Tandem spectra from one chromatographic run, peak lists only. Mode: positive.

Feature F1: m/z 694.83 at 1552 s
      mass  Rel. Int.
   347.259         32
   409.314         39
   411.323         80
   412.256         50
   548.266         34
   553.250         38
   554.186         50
   568.095         37
   577.492         37
   601.217         32
   603.376         45
   604.356         40
   607.373         36
   619.502         35
   621.509         46
   622.474         35
   633.382         37
   634.399         63
   635.397         60
   636.447         59
   641.731         32
   647.157         93
   648.122         35
   648.765         49
   649.483         57
   650.379         34
   665.386         62
   666.317         39
   667.265         35
   668.168         87
   675.359        100
   676.324         91
   677.409         49

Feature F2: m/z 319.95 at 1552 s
      mass  Rel. Int.
   166.159         16
   177.080         28
   180.215         13
   186.984         15
   191.134          7
   194.095         18
   206.083         13
   207.197          5
   214.952         17
   217.250          3
   223.034         22
   231.276         21
   235.294         46
   237.219         12
   243.112         20
   245.246         10
   247.212         17
   249.273          7
   250.136          4
   257.038         22
   261.113         44
   262.914         57
   273.034         22
   274.205         28
   275.068        100
   276.062         19
   277.201         30
   288.943          3
   291.176         76
   292.043         32
   293.224         36
   294.208         95
   300.839         20
   302.351         22
   303.089         17

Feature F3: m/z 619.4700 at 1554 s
      mass  Rel. Int.
   211.192          5
   265.154          3
   293.197          4
   305.173         16
   306.166          2
   308.301          6
   312.156          4
   337.300         11
   346.343          3
   389.165          5
   415.400          3
   431.284          3
   435.814          3
   445.676          3
   451.247          4
   469.182          3
   477.229         69
   477.858        100
   516.023          6
   531.565          3
   548.321          3
   559.391          7
   560.407          3
   561.554          5
   562.518          2
   573.629          3
   586.337          3
   587.272          3
   590.341          5
   595.585          3
   599.970          4
   600.784          2
   601.533          8
   602.406          2
   603.415          3
   606.897          3

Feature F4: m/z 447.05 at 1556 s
      mass  Rel. Int.
   164.095          4
   201.114          5
   205.167          3
   207.242          5
   217.121          6
   273.114          3
   295.183          6
   305.131         48
   306.912          4
   320.971          3
   328.317          3
   331.320          2
   334.322          3
   342.121          4
   343.335          4
   344.328          3
   356.966          3
   365.165         10
   366.200          4
   375.333          3
   389.321         14
   397.164        100
   398.143         10
   401.279          8
   402.298          4
   411.139         73
   412.318         10
   414.124         26
   415.071          7
   417.114          4
   418.188         39
   419.220         48
   420.216          7
   429.189         21
   430.124         14
   445.456          5

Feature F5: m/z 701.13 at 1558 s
      mass  Rel. Int.
   305.070          4
   451.241        100
   452.280          8
   495.436          3
   576.257          5
   627.310         32
   628.402          4
   629.252          5
   639.465          6
   640.498          4
   641.551         15
   642.489          3
   643.620          8
   645.443          4
   653.507          4
   654.599          5
   655.396         16
   656.315          5
   667.404          5
   669.215         98
   670.343         15
   671.372          6
   672.408          6
   673.446          9
   674.393          3
   681.729          9
   682.583         10
   683.513         14
   684.452          5
   685.289          5
   694.403          4

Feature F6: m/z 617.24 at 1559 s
      mass  Rel. Int.
   334.403         11
   345.297          9
   375.324         11
   387.257          9
   412.837         11
   420.727          8
   433.379          9
   446.028          8
   475.354          9
   483.528         12
   492.407          9
   498.398         10
   516.191         11
   527.402          9
   528.483         14
   529.468         13
   542.084         17
   544.071         15
   545.389         14
   554.450         11
   556.540         24
   557.274         44
   558.371         60
   559.465         32
   570.287         45
   571.507         27
   572.442         10
   573.391         23
   580.778         10
   584.452         17
   585.499         16
   586.721          9
   588.516         21
   589.423         17
   598.381        100
   599.571         51

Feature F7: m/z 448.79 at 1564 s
      mass  Rel. Int.
   245.109         13
   262.749          9
   275.225          8
   276.299          9
   294.221         13
   306.895        100
   307.863         41
   315.242         45
   315.984         22
   318.151         15
   322.299          8
   334.705          7
   337.142         18
   356.926         53
   358.088          9
   365.358          6
   371.319         12
   373.362         13
   374.219         11
   376.258         12
   385.397         12
   386.775         16
   388.256          7
   389.351         32
   391.445         14
   402.364         18
   403.388         22
   404.185          7
   414.976          7
   415.652          7
   419.235         39
   420.254         24
   421.254         18
   430.318         24
   431.501         18
   446.844         36

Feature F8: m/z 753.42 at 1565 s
      mass  Rel. Int.
   227.016         19
   262.225         17
   317.014         17
   332.042         23
   345.765         18
   362.654         19
   386.333        100
   389.251         39
   390.317         16
   400.264         18
   401.357         26
   430.341         33
   433.376         51
   434.737         28
   437.459         39
   446.526         21
   470.137         53
   476.124         34
   509.480         40
   523.677         16
   550.027         28
   660.210         76
   695.069         26
   697.373         48
   704.338         44
   711.181         29
   726.641         37
   727.731         19
   733.325         51
   735.401         81
   743.559         19

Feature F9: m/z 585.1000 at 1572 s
      mass  Rel. Int.
   181.159         37
   193.040         23
   209.230         11
   266.912         20
   276.307         17
   277.316         41
   305.225         17
   327.307         11
   339.351         13
   341.213         18
   343.346         13
   399.867         38
   427.453         31
   430.318         23
   437.395         10
   443.498         29
   450.455         24
   455.778         63
   467.296         24
   495.513         23
   498.372         20
   513.287         14
   526.625         29
   527.592         43
   538.264         24
   540.726         93
   542.237         12
   549.387         16
   552.693         68
   553.381         30
   556.205         42
   557.401         39
   558.398        100
   566.234         58
   567.476         58
   568.224         43

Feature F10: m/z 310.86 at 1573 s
      mass  Rel. Int.
   123.036         13
   128.129         28
   136.969         15
   139.028          6
   150.050          6
   157.144         13
   168.936         35
   183.874          4
   191.155         17
   197.066         10
   207.136         47
   207.904         13
   222.061         27
   223.161          7
   225.256         21
   237.230         31
   237.884         17
   240.220         21
   240.903         36
   244.300          7
   252.092         34
   253.103         50
   266.032         37
   268.155         84
   272.732         13
   275.269         24
   278.225         27
   279.174         85
   280.845         37
   282.323         59
   284.272         11
   291.287         22
   292.201         73
   293.210        100
   294.187         25
   295.230         29

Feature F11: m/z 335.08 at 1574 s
      mass  Rel. Int.
   136.084          5
   148.057         22
   160.057          4
   180.079         14
   180.980          4
   192.244          4
   193.147          5
   202.005          5
   205.144          8
   211.177          7
   221.197          5
   235.213          4
   237.136          5
   245.270          9
   247.157          9
   259.102          7
   262.183         38
   263.323         24
   264.136          4
   271.893          6
   273.286         11
   275.321          5
   277.289         59
   287.312          6
   288.164         28
   289.255         13
   290.073         10
   295.101         92
   295.818         27
   303.035         35
   303.824         19
   305.156        100
   306.240         26
   307.194         28
   308.084          4
   322.089          9

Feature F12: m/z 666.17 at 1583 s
      mass  Rel. Int.
   240.105         18
   243.286         17
   259.149         24
   299.223         29
   305.219         66
   358.347         15
   367.117         38
   380.377         57
   383.164        100
   386.130         18
   389.006         26
   400.694         38
   414.064         24
   416.322         17
   431.217         19
   442.027         22
   482.303         33
   519.904         23
   524.565         31
   535.113         31
   603.834         24
   622.886         16
   631.853         17
   633.090         73
   634.095         23
   634.846         32
   635.755         26
   637.330         15
   645.433         44
   646.499         27
   647.368         25
   648.209         95
   649.046         20
   653.481         41
   664.506         26

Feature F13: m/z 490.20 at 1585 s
      mass  Rel. Int.
   263.083          8
   277.167         14
   305.269         31
   307.136         10
   331.300          7
   332.903          7
   343.274          8
   345.776          7
   349.037          9
   362.383          7
   375.049          9
   387.418         15
   389.289         12
   401.354         11
   416.091          8
   417.295         25
   418.391         15
   429.406         36
   430.439         28
   431.387         55
   432.451          8
   443.501         36
   445.449         15
   446.137         15
   447.392         11
   448.200          8
   457.219         19
   459.482         11
   460.522         17
   461.232         21
   462.301         30
   463.361         16
   471.370        100
   472.273         46
   473.208         16
   483.698          8

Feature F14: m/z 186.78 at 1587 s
      mass  Rel. Int.
    62.960         39
    72.071        100
    83.987         26
    92.922         77
   100.942         10
   103.889         51
   115.985         26
   124.886         63
   130.065         79
   142.033         61
   145.146         43
   150.024         77
   155.004         64
   158.054         15
   160.203         38
   171.161         12

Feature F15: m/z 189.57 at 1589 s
      mass  Rel. Int.
    57.052          3
    59.942         10
    86.076          6
   107.110          5
   110.123          3
   115.104          2
   128.984          3
   129.965         41
   142.946          7
   144.176        100
   148.066          3
   160.139          4
   160.978         12
   171.170         14
   172.063         61
   173.125         12
   175.030          5

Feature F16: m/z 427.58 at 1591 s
      mass  Rel. Int.
   188.968          7
   267.291         11
   280.075         14
   285.948         11
   289.716         13
   292.287          7
   294.107         16
   301.224         15
   302.105          7
   303.121          7
   306.331         10
   314.957         40
   323.280          7
   327.127          9
   336.701          9
   348.288          9
   349.300          7
   355.110          8
   362.177         10
   363.141          8
   370.260          7
   379.430         12
   380.245         10
   381.342         24
   382.282          9
   383.423          8
   391.287         11
   395.362          8
   397.340          9
   399.144         16
   400.330          8
   409.057        100
   410.108         24
   411.238          9
   413.197         21
   414.033         16

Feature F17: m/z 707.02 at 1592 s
      mass  Rel. Int.
   261.095         33
   272.835          6
   299.087          6
   342.093        100
   343.194         22
   356.033          8
   386.141         14
   387.257          6
   424.022          6
   425.138          7
   455.160          9
   467.236         30
   525.378          6
   580.165         66
   581.225         25
   591.511          6
   593.500          6
   615.177         10
   616.205          7
   617.339          6
   646.384         12
   657.337          6
   659.342         10
   660.105          9
   661.395          5
   662.590          8
   663.453          6
   673.476          6
   674.549          9
   675.689          9
   685.048          7
   688.357         14
   689.166          9
   690.139          8
   691.751          8
   692.762          6

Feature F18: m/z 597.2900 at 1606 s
      mass  Rel. Int.
   221.132          2
   277.202         19
   278.051          3
   278.836          2
   345.996         11
   352.749          2
   358.245          5
   408.149         22
   409.323          3
   414.179          4
   435.104          5
   436.276          3
   437.475          3
   443.332          2
   455.743          2
   471.125          7
   473.373          4
   476.899          2
   478.127          4
   490.372          5
   517.527          2
   534.019         85
   534.866          6
   537.475          2
   550.317          5
   552.985          3
   559.492          3
   562.301          3
   565.165          3
   570.320          3
   571.324          3
   575.492          3
   578.552          3
   580.088        100
   581.372          4
   587.316          2

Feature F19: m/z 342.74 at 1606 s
      mass  Rel. Int.
   128.989          2
   179.138          7
   197.173         12
   209.058          7
   215.235          2
   217.099          2
   229.881          3
   240.267        100
   249.120          5
   255.304          2
   261.275          9
   263.131          2
   267.155         11
   282.034          5
   283.237          5
   293.292          6
   296.307          9
   298.079          4
   303.153         10
   306.076          5
   307.135         10
   310.010         15
   311.320         23
   312.369         10
   314.917          2
   325.078         27
   326.267         17
   327.727          2
   328.973          3

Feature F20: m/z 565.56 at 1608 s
      mass  Rel. Int.
   259.714         14
   283.162         23
   294.334         18
   361.836         16
   379.413         26
   391.276         19
   406.430         18
   419.330         16
   436.510         15
   440.191         13
   445.471         18
   464.667         14
   475.284         35
   476.370         19
   489.371         18
   490.564         24
   491.355         19
   493.258         24
   503.529         14
   504.400         23
   505.430         48
   506.463         15
   507.392         32
   508.650         16
   519.216         71
   520.416         50
   521.411         32
   529.922         15
   532.365         24
   533.363         75
   534.341         20
   538.276         16
   546.731         84
   547.483        100
   548.516         97
   549.412         47

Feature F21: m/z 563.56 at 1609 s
      mass  Rel. Int.
   245.036          9
   260.978          9
   305.100         14
   308.064         12
   321.331         11
   333.141         12
   335.404         10
   362.347          9
   377.232         15
   422.483         13
   437.257         25
   458.214         16
   472.250         46
   487.213         12
   488.293         29
   490.221         20
   491.429         12
   501.291         10
   502.296         20
   503.363         54
   504.400         18
   505.428         28
   515.884         23
   516.561         41
   517.249         16
   518.379         17
   519.423         13
   530.165         45
   531.454         17
   532.465         15
   534.257         60
   535.235         27
   536.440         10
   544.381        100
   545.457         71
   546.554         20

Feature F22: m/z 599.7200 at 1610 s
      mass  Rel. Int.
   343.245         15
   348.192          8
   402.767          9
   409.263         10
   410.324         12
   415.278         11
   435.263         18
   436.312         56
   437.293         12
   457.330         10
   459.453         11
   471.473          8
   473.477         16
   485.421         11
   509.418         10
   510.274         13
   527.109         11
   535.076         23
   537.310         12
   541.524         30
   542.378          9
   552.376         22
   553.462         20
   554.472         24
   555.673         14
   564.257         10
   566.533         24
   567.449         20
   568.428          8
   569.514         12
   570.410         20
   571.369         28
   572.603         10
   580.561         47
   581.515        100
   582.618         67

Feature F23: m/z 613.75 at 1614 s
      mass  Rel. Int.
   305.254         10
   331.228         24
   362.402         12
   374.312         12
   426.379         15
   441.327         19
   456.529         10
   471.261         14
   487.314         23
   488.317         10
   489.496         10
   509.448         12
   511.583         11
   529.037         10
   540.419         10
   541.405         25
   542.359         10
   552.462         18
   553.566         20
   554.965         12
   555.665         36
   556.704         12
   566.228         21
   567.257         37
   568.326         25
   569.285         25
   570.360         15
   580.423         52
   581.538         40
   584.273         76
   585.313         61
   586.415         19
   594.510        100
   595.503         94
   596.559         22
   597.754         10

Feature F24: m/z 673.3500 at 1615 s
      mass  Rel. Int.
   305.227         14
   306.130         13
   389.156         71
   390.268         92
   391.346         17
   420.451         11
   446.455         11
   489.505         13
   503.386         11
   547.441         15
   573.460         11
   583.287         13
   598.383         19
   600.432         15
   601.487         15
   611.520         14
   612.899         27
   613.505         76
   614.528         26
   615.587         41
   625.569         13
   626.357         29
   627.603         35
   628.617         17
   629.643         17
   640.536         23
   641.544         29
   642.651         15
   643.752         28
   644.401         48
   645.306         37
   653.675         68
   654.598         87
   655.632        100
   656.701         22
   671.672         19

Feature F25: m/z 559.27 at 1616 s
      mass  Rel. Int.
   248.239          3
   274.267          3
   287.199          3
   308.266          2
   320.255         29
   321.275         10
   333.181          6
   359.294          3
   373.354          2
   387.308        100
   388.291         19
   433.331         26
   434.253          5
   440.297          4
   458.313          3
   484.216          6
   485.194          3
   486.298         13
   487.298          3
   499.463          3
   501.681          4
   502.435          3
   512.291         35
   513.272         12
   530.309         91
   531.284         25
   532.364          3
   540.250         18
   541.354          9
   557.630          3

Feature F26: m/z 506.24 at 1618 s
      mass  Rel. Int.
   305.272          9
   309.304          6
   319.358         11
   347.322          8
   349.323         10
   365.299          7
   371.357          7
   373.203          9
   377.264          6
   379.657         10
   380.289         17
   381.351         20
   389.096         10
   395.090          7
   405.463          7
   417.478          9
   421.337         12
   429.320         11
   431.411         10
   433.317         15
   443.262         12
   445.429         14
   446.695         16
   447.492         48
   459.309         24
   461.308         17
   462.407          9
   473.408         34
   474.525         19
   475.487         12
   477.111         11
   478.266         11
   479.411          7
   487.414        100
   488.494         57
   489.294         20

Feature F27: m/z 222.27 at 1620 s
      mass  Rel. Int.
   150.045         36
   154.109          9
   163.005          5
   177.187         31
   179.100         11
   193.069         42
   194.058         32
   195.047        100

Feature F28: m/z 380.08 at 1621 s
      mass  Rel. Int.
   137.154          7
   197.077         14
   210.134          7
   222.144         13
   237.996         16
   238.733         11
   240.097          6
   251.214          9
   260.028         17
   261.120          7
   262.948          9
   264.703         10
   276.091          6
   277.279         10
   279.198          9
   295.206          6
   305.179         11
   307.341         12
   308.269          9
   309.328         10
   315.061          8
   317.291         18
   319.239         13
   321.030        100
   322.118         17
   323.174         29
   333.214         34
   334.362         16
   335.357          8
   337.209          7
   341.281         10
   343.395          7
   347.262         78
   349.328          9
   351.283         14
   361.447         78

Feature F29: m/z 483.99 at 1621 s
      mass  Rel. Int.
   277.121         26
   301.340         13
   323.366          9
   335.208         15
   339.152         13
   341.169          9
   343.403         17
   355.388         11
   357.217         17
   358.263         28
   363.139         13
   365.078         17
   366.916         12
   371.293         15
   372.369         17
   379.157         19
   395.328         18
   397.893         29
   402.420          9
   408.823         28
   411.210         26
   423.238         31
   424.209         11
   425.245         47
   437.212         24
   439.143         22
   440.139          9
   446.682         13
   447.448         16
   451.274         82
   452.524         16
   455.196         33
   456.247         29
   457.423         13
   465.323        100
   466.367         33

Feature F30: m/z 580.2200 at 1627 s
      mass  Rel. Int.
   216.962         15
   218.150          2
   261.109        100
   262.123         11
   276.198         14
   303.066          7
   307.219          8
   327.141          5
   330.053         26
   331.284          7
   342.290         41
   343.201         15
   373.314          4
   389.465          2
   409.021          4
   437.048          4
   439.367          3
   451.267         10
   455.182         24
   456.015          3
   490.408          3
   491.370          5
   493.315          4
   494.883         12
   503.540          2
   518.203          4
   519.631          6
   523.204          3
   534.352         95
   535.262         15
   544.536          6
   547.453          9
   549.536          4
   553.333         23
   562.318          6
   564.329          3

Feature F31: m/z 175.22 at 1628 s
      mass  Rel. Int.
    59.899         67
    60.985          5
    69.951         14
    77.006          4
    87.054          3
    92.995          3
   108.093          2
   112.979          3
   114.006         18
   114.950          5
   116.156         65
   119.059         27
   129.050         99
   130.138         35
   134.168          2
   158.145        100
   159.103         21

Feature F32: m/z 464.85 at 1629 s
      mass  Rel. Int.
   198.998         10
   215.150         18
   235.241         15
   305.218          9
   308.028         11
   317.252          9
   322.727         28
   333.332         13
   335.146         16
   337.329         42
   338.292         18
   348.981         17
   351.324          8
   361.233         10
   375.274         10
   377.310         18
   379.148          9
   391.361         15
   393.451          9
   405.405         87
   406.163         11
   407.434         15
   409.219         11
   418.430         11
   419.360         52
   420.316         42
   421.719         11
   431.659         50
   433.469        100
   435.517         10
   437.285         15
   445.433         49
   446.393         56
   447.477         66
   448.277          8
   450.078         11

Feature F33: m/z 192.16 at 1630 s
      mass  Rel. Int.
    63.091          8
    85.024         13
   112.079         11
   118.990         90
   120.063         29
   121.867         19
   123.116          4
   124.093         21
   130.055          4
   135.039         28
   142.138         29
   145.157         53
   145.936         56
   147.195         18
   148.107         30
   149.069         23
   157.880          5
   158.837         11
   160.101         16
   163.121         22
   164.055         77
   164.868         37
   173.068        100
   173.947         77
   175.061         93
   176.179         36
   186.880         41

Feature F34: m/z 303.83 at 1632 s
      mass  Rel. Int.
   213.124          8
   215.059          8
   231.198          3
   244.013          4
   259.242         11
   277.204        100
   286.104         62
   286.833          5

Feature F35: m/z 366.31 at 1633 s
      mass  Rel. Int.
   126.095          8
   155.146          7
   183.103        100
   185.038         16
   203.064         26
   204.235          6
   205.150         11
   219.162          4
   226.251          5
   247.122         32
   248.006          4
   261.064          3
   262.302         45
   263.285          4
   265.215          4
   275.150          8
   277.276          3
   279.211          3
   291.268          4
   292.149          3
   293.241          8
   294.348         10
   305.243         10
   306.110          3
   307.277         42
   308.276         12
   319.130         15
   320.065         14
   321.240          6
   323.285          4
   333.347          6
   335.113          4
   337.153          4
   339.232         18
   347.168          9
   348.270         10

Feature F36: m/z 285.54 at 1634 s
      mass  Rel. Int.
   102.971          5
   123.159          3
   125.086          6
   144.010          2
   146.912          2
   159.065         10
   169.066          4
   196.105          3
   205.114         73
   207.155         16
   208.040          6
   211.226          4
   227.236          6
   236.890          6
   239.190         26
   240.193        100
   246.929          8
   249.065          5
   253.189         29
   254.236          5
   255.046          5
   257.156         13
   266.103          5
   267.233         14
   268.181          7
   275.946          2

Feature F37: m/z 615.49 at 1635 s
      mass  Rel. Int.
   305.156         39
   306.301         31
   321.273         21
   331.123         57
   332.187         87
   333.276         25
   430.300         38
   431.175         39
   446.206         25
   482.782         17
   488.992         19
   490.366         20
   497.326         16
   511.227         14
   517.267         17
   524.299         15
   527.372         39
   541.528         15
   544.358         18
   554.522         17
   555.264        100
   556.316         37
   557.479         67
   568.445         37
   569.353         32
   570.479         36
   571.462         24
   572.182         16
   582.445         16
   583.456         30
   585.707         18
   586.436         24
   587.304         29
   596.470         99
   597.390         75
   598.384         68

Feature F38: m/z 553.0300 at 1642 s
      mass  Rel. Int.
   286.845         17
   323.276         16
   379.383         10
   387.893         12
   395.387         15
   425.318         22
   426.418          9
   427.261         44
   428.229         19
   450.396         10
   465.400         18
   467.408         11
   476.303         10
   479.385         10
   487.984         10
   489.028         13
   492.559         11
   493.443         15
   494.381         30
   495.525         14
   505.432         14
   506.382         12
   507.434         54
   508.327         20
   519.241         21
   520.490         11
   522.040         14
   523.368          9
   524.302         13
   525.281         14
   526.239         15
   533.526         34
   534.796        100
   535.628         46
   536.284         19
   543.214         11

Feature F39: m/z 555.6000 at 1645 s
      mass  Rel. Int.
   305.326          5
   430.176          5
   451.242         13
   452.207          3
   465.191          3
   483.238          5
   499.276          3
   527.203        100
   528.226         25

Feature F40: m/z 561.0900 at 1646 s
      mass  Rel. Int.
   289.265         21
   305.211         34
   306.276         30
   308.278         20
   321.400         22
   388.343         92
   389.289        100
   393.382         26
   419.057         62
   419.904         68
   434.373         21
   437.366         14
   440.261         17
   445.478         14
   463.365         13
   476.947         12
   486.446         18
   487.231         12
   488.250         20
   489.455         16
   498.079         16
   502.497         27
   503.741         33
   514.383         53
   516.170         22
   516.865         13
   519.816         15
   532.145         92
   533.165         45
   534.208         26
   543.001         39
   543.690         30
   544.344         13
   551.267         54
   553.296         18
   554.925         17

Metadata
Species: Mus musculus
MS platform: LTQ FT
Preparation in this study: Tissue sections analysed by nanospray desorption electrospray ionization (nanoDESI) on LTQ FT with data-dependent acquisition; various spray solvents (methanol, acetonitrile, acetone, ethyl acetate) and m/z ranges.
Material: motor pool tissue section
Dataset: mouse embryo tissue section nanoDESI data dependent collection
Repository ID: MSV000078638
